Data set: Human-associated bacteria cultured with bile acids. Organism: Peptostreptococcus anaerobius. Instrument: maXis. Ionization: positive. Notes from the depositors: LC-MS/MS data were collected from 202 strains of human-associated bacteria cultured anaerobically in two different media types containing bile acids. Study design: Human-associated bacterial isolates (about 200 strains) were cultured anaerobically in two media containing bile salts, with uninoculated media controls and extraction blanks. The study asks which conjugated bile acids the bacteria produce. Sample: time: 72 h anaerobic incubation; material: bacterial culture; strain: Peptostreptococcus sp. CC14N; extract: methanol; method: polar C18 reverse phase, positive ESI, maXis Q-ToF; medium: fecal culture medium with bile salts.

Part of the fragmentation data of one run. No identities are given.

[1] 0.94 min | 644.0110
97.027[22], 112.051[46], 137.046[22], 152.057[66], 153.064[18], 168.066[19], 196.099[18], 223.073[19],
232.116[77], 233.059[25], 364.165[37], 641.336[100], 642.341[48], 644.012[26]

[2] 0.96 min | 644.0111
112.052[17], 115.038[27], 152.059[17], 160.094[15], 175.118[11], 232.115[34], 233.061[16], 272.108[14],
312.166[24], 368.394[12], 480.263[12], 641.337[100], 642.339[57], 644.008[12]

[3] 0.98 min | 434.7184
84.080[100], 86.061[69], 127.088[51], 141.102[51], 152.058[69], 155.081[59], 171.075[58], 189.089[81],
201.071[65], 214.116[69], 244.130[90], 323.159[87], 416.172[71], 427.242[61]

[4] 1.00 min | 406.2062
84.082[36], 86.061[33], 86.095[28], 110.073[26], 127.086[27], 129.101[37], 155.079[41], 171.077[26],
187.107[100], 187.144[48], 188.106[22], 197.103[22], 254.158[23], 298.103[20]

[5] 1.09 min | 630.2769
143.086[22], 171.075[28], 256.131[17], 274.140[53], 275.147[15], 313.149[27], 318.138[17], 352.168[16],
357.179[13], 369.176[24], 427.185[12], 444.210[100], 509.215[12], 537.227[14]

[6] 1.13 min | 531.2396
84.044[16], 136.059[19], 152.057[22], 155.083[50], 159.079[19], 187.076[31], 187.107[100], 209.055[16],
213.090[21], 234.112[15], 244.129[36], 252.123[48], 255.107[14], 345.179[19]

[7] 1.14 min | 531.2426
86.061[22], 96.044[13], 127.089[22], 141.066[22], 155.083[42], 183.117[12], 187.108[100], 244.129[38],
246.135[40], 252.123[61], 263.108[13], 327.127[16], 345.175[15], 408.154[13]

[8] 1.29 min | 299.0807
84.045[10], 112.092[5], 136.062[100], 137.063[11], 166.074[50], 175.115[10], 196.034[5], 209.095[6],
218.115[5], 225.118[5], 229.002[5], 238.167[5], 250.089[6], 276.994[5]

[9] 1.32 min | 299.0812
97.028[8], 107.051[4], 120.076[5], 129.101[13], 136.062[100], 137.064[6], 166.073[14], 183.149[4],
280.139[4]

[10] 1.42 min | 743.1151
105.069[16], 106.076[5], 122.096[22], 152.055[7], 200.993[5], 213.967[5], 250.095[5], 444.046[6],
473.144[5], 489.568[5], 533.222[4], 622.029[100], 623.038[18], 739.317[5]

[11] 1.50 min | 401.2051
86.063[13], 110.071[23], 127.088[35], 129.104[15], 148.060[14], 152.103[16], 155.082[100], 187.107[14],
218.122[13], 239.120[13], 248.174[15], 283.068[30], 301.152[18], 302.137[22]

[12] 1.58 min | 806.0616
152.060[8], 185.038[35], 383.017[10], 400.169[9], 506.012[10], 511.185[10], 615.407[9], 622.020[10],
628.137[8], 644.010[100], 675.105[9], 705.275[13], 724.241[8], 785.114[8]

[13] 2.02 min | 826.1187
97.027[4], 188.071[38], 205.100[17], 622.030[100], 623.032[17]

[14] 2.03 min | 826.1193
188.071[35], 189.073[7], 205.098[13], 622.028[100], 623.032[16]

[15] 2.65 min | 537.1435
86.096[13], 120.080[10], 200.139[12], 205.019[66], 206.016[10], 207.022[9], 215.137[8], 223.028[100],
241.039[95], 242.046[9], 259.048[19], 371.082[73], 372.082[13], 389.094[8]

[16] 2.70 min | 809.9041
86.096[30], 183.148[88], 205.091[20], 211.144[37], 245.111[27], 415.236[90], 449.193[20], 454.210[20],
484.242[29], 486.259[23], 707.366[50], 740.393[19], 806.440[21], 809.895[100]

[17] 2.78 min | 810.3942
86.098[43], 129.102[29], 155.125[31], 183.156[68], 211.145[27], 233.101[34], 284.120[29], 327.186[26],
415.232[76], 520.752[28], 658.894[27], 704.100[28], 722.376[40], 810.397[100]

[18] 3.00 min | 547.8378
86.096[100], 183.151[47], 229.102[31], 232.169[21], 245.129[23], 294.178[20], 314.195[21], 318.181[20],
342.180[47], 362.218[32], 362.713[24], 376.218[69], 376.716[38], 546.281[20]

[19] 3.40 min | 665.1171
120.080[6], 202.910[7], 231.117[7], 293.176[7], 295.191[7], 311.083[8], 333.058[24], 355.046[100],
355.098[7], 356.050[19], 357.049[11], 385.047[9], 539.750[6], 602.383[7]

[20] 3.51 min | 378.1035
161.138[10], 163.004[10], 189.023[58], 190.023[13], 196.027[10], 207.032[100], 225.045[71], 226.041[10],
228.036[26], 246.047[39], 250.846[13], 264.059[30], 336.987[14], 342.935[11]

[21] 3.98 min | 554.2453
174.147[1], 180.113[1], 325.173[1], 336.993[1], 342.883[1], 405.038[1], 502.237[2], 518.226[7],
519.251[1], 536.238[13], 537.239[2], 537.504[1], 538.229[1], 554.248[100]

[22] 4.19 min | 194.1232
82.932[7], 90.948[11], 98.058[7], 107.051[15], 108.040[6], 108.052[7], 114.961[8], 123.090[9],
132.955[7], 135.044[100], 136.046[7], 172.984[9], 178.947[9], 194.119[30]

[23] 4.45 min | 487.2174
199.078[8], 233.130[8], 236.958[7], 309.959[7], 355.093[8], 412.208[8], 427.217[10], 429.259[48],
451.245[100], 452.246[38], 463.231[10], 470.246[9], 481.247[10], 487.224[11]

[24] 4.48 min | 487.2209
161.018[10], 257.120[9], 265.968[10], 287.222[9], 322.082[8], 421.510[10], 423.164[11], 429.262[27],
445.238[8], 451.243[100], 452.247[24], 463.936[11], 479.237[8], 481.246[15]

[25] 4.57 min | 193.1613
90.902[7], 91.056[8], 98.062[7], 107.049[45], 108.050[5], 109.957[9], 123.055[9], 135.044[100],
135.098[6], 149.082[9], 150.049[7], 153.140[12], 168.981[7], 178.079[7]

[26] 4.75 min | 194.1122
98.057[6], 98.986[5], 107.051[50], 121.099[4], 135.044[100], 136.048[10], 141.969[7], 149.985[6],
152.946[6], 170.969[5], 172.950[7], 189.019[6]

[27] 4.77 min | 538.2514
117.997[6], 158.967[6], 240.142[5], 266.863[5], 278.706[5], 293.033[5], 369.778[6], 449.118[5],
484.211[8], 502.231[7], 503.236[10], 520.237[25], 521.249[13], 538.248[100]

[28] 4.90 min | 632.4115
337.251[5], 355.264[100], 356.268[26], 357.267[7], 373.271[31], 374.278[13], 428.774[5], 429.240[5],
431.278[40], 432.275[10], 447.241[27], 465.253[23], 466.258[8], 483.263[16]

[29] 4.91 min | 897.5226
80.948[5], 355.259[4], 431.279[15], 453.257[16], 471.260[4], 489.235[100], 490.238[22], 491.232[31],
492.233[14]

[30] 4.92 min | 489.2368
80.949[23], 82.946[16], 199.147[19], 411.214[31], 429.233[25], 430.230[15], 431.278[100], 432.280[19],
447.241[41], 449.283[19], 453.257[24], 454.264[23], 465.251[92], 483.270[25]

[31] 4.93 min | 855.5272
231.132[6], 373.264[6], 431.278[15], 447.244[52], 448.249[7], 453.254[27], 465.253[36], 466.261[11],
483.260[9], 484.273[11], 647.862[6], 706.353[5], 748.903[7], 855.533[100]

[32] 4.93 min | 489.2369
80.949[27], 180.050[9], 411.219[31], 429.226[12], 431.280[100], 432.283[33], 433.242[10], 447.241[34],
448.241[14], 453.260[63], 454.264[13], 456.247[14], 465.254[41], 483.275[16]

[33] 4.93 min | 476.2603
83.084[8], 140.069[9], 227.151[9], 227.191[9], 281.098[9], 355.266[100], 356.268[20], 374.272[9],
432.283[22], 447.235[38], 448.246[36], 456.249[11], 465.251[81], 466.256[23]

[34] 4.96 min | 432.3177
109.100[57], 136.057[77], 161.133[90], 187.150[68], 198.111[58], 198.896[63], 201.167[88], 215.185[88],
259.159[65], 311.245[65], 339.269[100], 355.263[65], 402.244[59], 430.227[100]

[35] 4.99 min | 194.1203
78.995[9], 105.071[7], 107.050[60], 113.959[5], 122.095[6], 135.044[100], 135.115[7], 136.046[8],
152.062[6], 155.993[7], 174.982[9], 194.118[13]

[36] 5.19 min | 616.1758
90.975[60], 115.961[56], 150.979[55], 246.928[66], 291.942[69], 304.831[52], 318.877[58], 343.058[57],
417.856[55], 452.965[58], 476.894[50], 477.980[65], 540.140[100], 557.154[75]

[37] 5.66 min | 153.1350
81.062[68], 90.948[58], 96.080[100], 126.109[44], 128.047[73]

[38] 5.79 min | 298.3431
80.947[8], 84.013[11], 84.957[8], 102.973[8], 109.992[14], 121.026[11], 152.974[10], 154.966[10],
155.969[12], 186.221[89], 187.225[8], 207.126[15], 236.835[8], 298.346[100]

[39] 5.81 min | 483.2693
154.993[8], 184.072[8], 213.168[9], 283.159[9], 304.866[9], 306.204[9], 339.227[9], 344.996[8],
359.936[12], 405.092[11], 409.184[11], 437.262[100], 438.268[15], 465.182[18]

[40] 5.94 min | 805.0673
415.282[100], 416.286[22], 433.293[16]

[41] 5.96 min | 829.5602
415.285[8], 433.299[5], 435.168[4], 435.248[4], 437.194[28], 437.265[100], 438.202[5], 438.266[35],
455.276[6], 627.392[5], 825.550[5], 829.556[38]

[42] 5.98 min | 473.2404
80.948[98], 82.946[26], 383.233[19], 413.189[16], 415.280[100], 416.282[18], 431.239[36], 432.250[18],
433.292[30], 437.270[45], 438.265[56], 449.260[45], 450.280[17], 473.235[22]

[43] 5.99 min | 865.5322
80.949[21], 82.944[6], 86.096[7], 300.144[4], 412.922[6], 415.279[5], 437.267[28], 438.270[7],
473.243[100], 474.244[32], 475.238[20], 763.313[4], 791.470[4], 826.560[5]

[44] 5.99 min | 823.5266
90.981[16], 349.165[16], 415.283[50], 431.247[90], 431.283[57], 432.084[17], 432.253[22], 437.262[100],
449.260[98], 450.269[27], 467.278[42], 468.262[22], 627.901[18], 821.425[16]

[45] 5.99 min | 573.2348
179.085[13], 185.130[13], 251.093[14], 300.147[12], 353.157[12], 415.286[17], 437.271[100], 438.271[20],
455.272[21], 463.234[14], 470.801[14], 506.238[12], 509.556[17], 535.059[12]

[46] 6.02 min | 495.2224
90.977[6], 129.058[10], 158.965[10], 199.149[8], 239.119[8], 261.971[11], 312.886[10], 335.161[6],
358.275[9], 431.252[8], 433.189[7], 436.666[9], 437.263[100], 438.271[28]

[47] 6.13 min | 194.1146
82.932[5], 100.935[5], 105.043[5], 105.068[23], 107.050[63], 108.050[7], 110.941[7], 123.962[7],
132.959[5], 133.946[6], 135.044[100], 152.061[5], 164.072[6], 168.923[6]

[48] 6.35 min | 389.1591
184.888[18], 211.025[29], 229.008[11], 229.032[33], 247.046[100], 248.049[38], 269.065[10], 271.085[11],
287.057[44], 289.027[11], 289.049[14], 305.068[25], 323.072[48], 324.078[14]

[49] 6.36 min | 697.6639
90.979[11], 128.949[5], 158.963[10], 162.942[6], 195.050[7], 200.000[5], 226.953[17], 280.005[6],
339.120[6], 360.324[100], 361.326[20], 429.169[8], 438.971[6], 462.843[5]

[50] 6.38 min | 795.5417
184.071[17], 198.133[12], 226.955[18], 252.882[12], 304.917[11], 352.918[10], 450.751[11], 463.804[13],
492.334[11], 502.744[10], 502.820[11], 539.538[10], 708.044[12], 795.545[100]

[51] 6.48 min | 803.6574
86.099[4], 143.013[6], 158.964[5], 164.939[6], 184.074[100], 185.075[6], 200.951[6], 226.951[13],
253.125[4], 336.928[11], 356.267[4], 497.231[5], 539.245[4], 721.516[4]

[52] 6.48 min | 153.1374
95.085[4], 96.079[14], 97.078[5], 98.090[6], 99.092[5], 110.082[6], 111.096[6], 125.109[7],
126.968[4], 153.139[100]

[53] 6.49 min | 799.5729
86.099[13], 128.951[14], 159.994[10], 184.074[100], 185.076[11], 204.095[12], 254.907[17], 259.147[10],
264.929[11], 355.268[26], 373.268[12], 388.955[11], 521.784[13], 582.866[10]

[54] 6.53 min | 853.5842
200.954[14], 207.139[10], 226.952[17], 293.130[11], 310.923[26], 378.916[29], 446.895[14], 514.909[19],
519.223[11], 582.901[15], 602.745[10], 650.769[10], 791.008[12], 853.590[100]

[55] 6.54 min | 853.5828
80.951[14], 174.959[13], 226.955[38], 238.933[16], 310.929[32], 331.021[12], 378.922[16], 503.245[13],
510.777[12], 650.866[11], 659.223[12], 736.608[11], 794.613[13], 853.588[100]

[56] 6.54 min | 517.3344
128.956[8], 170.095[9], 184.887[21], 216.929[6], 224.881[11], 270.891[7], 282.819[6], 299.164[6],
302.150[11], 460.340[7], 461.174[9], 475.071[6], 515.184[8], 517.336[100]

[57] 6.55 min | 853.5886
187.994[7], 200.953[11], 226.952[15], 282.903[7], 289.265[8], 310.930[7], 315.188[7], 446.897[6],
514.887[9], 567.132[7], 591.939[6], 670.609[8], 671.373[6], 853.583[100]

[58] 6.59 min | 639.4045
90.978[19], 156.964[10], 184.886[8], 194.087[8], 200.953[10], 226.949[11], 243.969[10], 263.116[10],
280.911[8], 305.242[9], 311.281[9], 377.242[9], 573.036[9], 639.408[100]

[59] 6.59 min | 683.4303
137.136[10], 184.872[10], 206.993[8], 237.017[8], 261.089[9], 344.856[10], 389.086[8], 407.769[10],
412.116[10], 424.885[13], 541.146[9], 546.359[11], 572.965[8], 683.434[100]

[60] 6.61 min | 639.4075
90.980[12], 158.964[10], 184.890[5], 217.086[5], 226.948[6], 252.858[6], 260.134[5], 291.235[5],
362.791[6], 505.261[5], 568.278[5], 635.909[6], 637.095[6], 639.409[100]

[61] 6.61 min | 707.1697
83.064[8], 90.978[19], 200.951[24], 226.951[28], 256.962[8], 265.291[8], 336.925[13], 352.801[8],
368.885[9], 388.896[14], 434.846[8], 442.900[10], 650.879[15], 707.166[100]

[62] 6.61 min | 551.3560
90.978[6], 133.985[7], 158.965[7], 184.893[5], 215.895[5], 226.875[6], 327.228[7], 425.222[5],
437.254[15], 465.246[5], 493.212[6], 503.335[7], 548.501[5], 551.354[100]

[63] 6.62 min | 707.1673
90.976[11], 200.952[10], 226.868[9], 226.953[37], 236.160[10], 237.140[8], 274.152[8], 287.009[10],
356.072[11], 368.876[9], 421.255[9], 498.823[8], 509.260[9], 707.163[100]

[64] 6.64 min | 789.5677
96.078[11], 174.959[15], 184.074[100], 226.954[17], 310.928[32], 312.837[15], 336.920[11], 415.206[12],
455.314[13], 501.205[15], 566.705[10], 581.324[11], 751.961[11], 789.572[89]

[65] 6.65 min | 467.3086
83.060[10], 90.981[12], 128.951[7], 135.081[8], 200.953[8], 207.036[7], 260.101[7], 285.084[7],
286.824[9], 425.234[12], 464.230[8], 464.308[10], 465.266[7], 467.309[100]

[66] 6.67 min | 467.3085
182.895[18], 184.887[37], 185.886[16], 195.954[16], 207.955[20], 262.853[18], 289.017[17], 302.828[19],
336.124[22], 359.215[20], 400.784[23], 465.299[16], 465.413[17], 467.313[100]

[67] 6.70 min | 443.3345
90.980[16], 91.980[7], 95.084[8], 147.067[8], 147.115[8], 156.018[8], 156.987[5], 216.894[5],
240.026[7], 262.903[7], 355.279[5], 395.208[8], 441.286[5], 443.337[100]

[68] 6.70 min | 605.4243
128.950[4], 200.952[100], 226.947[6], 233.106[5], 269.005[5], 284.845[5], 296.061[5], 302.822[7],
336.929[17], 339.072[5], 346.791[6], 447.963[4], 506.166[5], 605.426[74]

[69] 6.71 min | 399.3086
85.101[7], 88.997[6], 117.954[6], 122.033[7], 128.955[7], 159.118[4], 175.152[6], 198.964[4],
217.155[6], 223.112[5], 264.275[7], 318.109[5], 365.129[7], 399.309[100]

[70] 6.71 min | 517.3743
128.950[5], 158.964[5], 185.884[4], 200.947[7], 224.884[8], 225.042[5], 240.239[4], 252.870[7],
253.881[6], 262.241[5], 277.114[5], 336.223[5], 419.266[5], 517.373[100]

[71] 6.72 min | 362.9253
90.977[100], 109.091[10], 149.022[8], 158.964[65], 194.022[9], 218.867[19], 226.964[11], 249.112[8],
264.276[7], 327.256[8], 331.273[8], 360.318[12], 361.152[9], 361.270[18]

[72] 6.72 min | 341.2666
85.100[7], 86.059[7], 97.104[8], 100.074[16], 112.088[7], 112.125[7], 114.088[8], 121.101[7],
125.138[7], 128.108[8], 153.162[7], 163.030[7], 206.051[8], 341.266[100]

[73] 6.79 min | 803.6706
115.970[4], 184.073[100], 185.076[15], 226.953[28]

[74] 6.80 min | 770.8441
158.960[21], 184.074[11], 200.951[11], 226.953[100], 294.937[10], 313.143[8], 362.928[26], 394.887[9],
414.077[6], 428.891[6], 430.917[20], 437.206[9], 684.919[6], 767.581[8]

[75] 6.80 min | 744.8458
90.976[7], 184.074[13], 200.951[100], 226.951[11], 280.886[6], 282.274[6], 336.851[7], 336.931[34],
337.918[6], 404.917[14], 537.834[7], 600.014[7], 654.895[7], 683.531[6]

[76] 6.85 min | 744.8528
158.970[15], 184.076[9], 200.952[100], 201.947[9], 226.949[32], 247.130[10], 281.099[9], 336.931[59],
345.865[9], 346.788[11], 415.287[11], 457.838[9], 533.164[9], 742.564[10]

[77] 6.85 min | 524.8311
95.088[12], 154.026[13], 158.966[11], 167.147[10], 184.890[100], 252.875[58], 283.252[10], 284.244[11],
287.071[10], 296.166[10], 347.002[11], 363.168[10], 464.178[11], 522.596[46]

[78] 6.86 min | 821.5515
174.952[10], 184.074[63], 185.080[13], 200.950[10], 310.926[14], 346.020[6], 411.188[8], 489.920[6],
550.983[6], 587.198[7], 598.846[7], 642.565[7], 642.604[6], 821.552[100]

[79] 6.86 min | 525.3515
128.954[16], 184.886[45], 185.893[9], 212.900[12], 250.877[15], 252.872[38], 254.882[13], 283.267[12],
320.863[20], 320.991[10], 485.004[9], 522.614[17], 523.818[11], 525.351[100]

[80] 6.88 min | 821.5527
158.965[14], 184.073[100], 226.956[31], 264.276[10], 280.897[19], 290.913[12], 354.882[11], 412.181[11],
412.902[10], 549.192[10], 642.567[15], 666.763[10], 691.243[12], 766.566[15]

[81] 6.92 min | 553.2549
83.084[2], 184.885[3], 200.955[3], 226.944[3], 252.875[3], 265.271[3], 272.256[3], 417.256[3],
419.182[8], 420.181[5], 549.449[5], 550.633[12], 551.624[6], 553.254[100]

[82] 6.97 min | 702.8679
90.976[15], 158.964[25], 184.077[5], 226.952[100], 228.952[4], 294.859[4], 362.931[14]

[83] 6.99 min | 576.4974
125.962[7], 179.102[7], 200.948[10], 232.122[7], 321.853[8], 371.178[10], 371.811[7], 374.930[7],
437.171[7], 544.269[8], 573.389[15], 573.543[7], 574.396[12], 576.492[100]

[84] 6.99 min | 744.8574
90.975[26], 158.965[8], 174.953[10], 200.953[100], 226.953[26], 264.928[7], 270.979[10], 336.839[10],
336.855[11], 336.927[59], 380.091[7], 404.920[23], 741.481[12], 741.558[12]

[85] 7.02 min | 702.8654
90.977[12], 158.965[20], 200.952[8], 226.952[100], 362.930[12], 699.471[4]
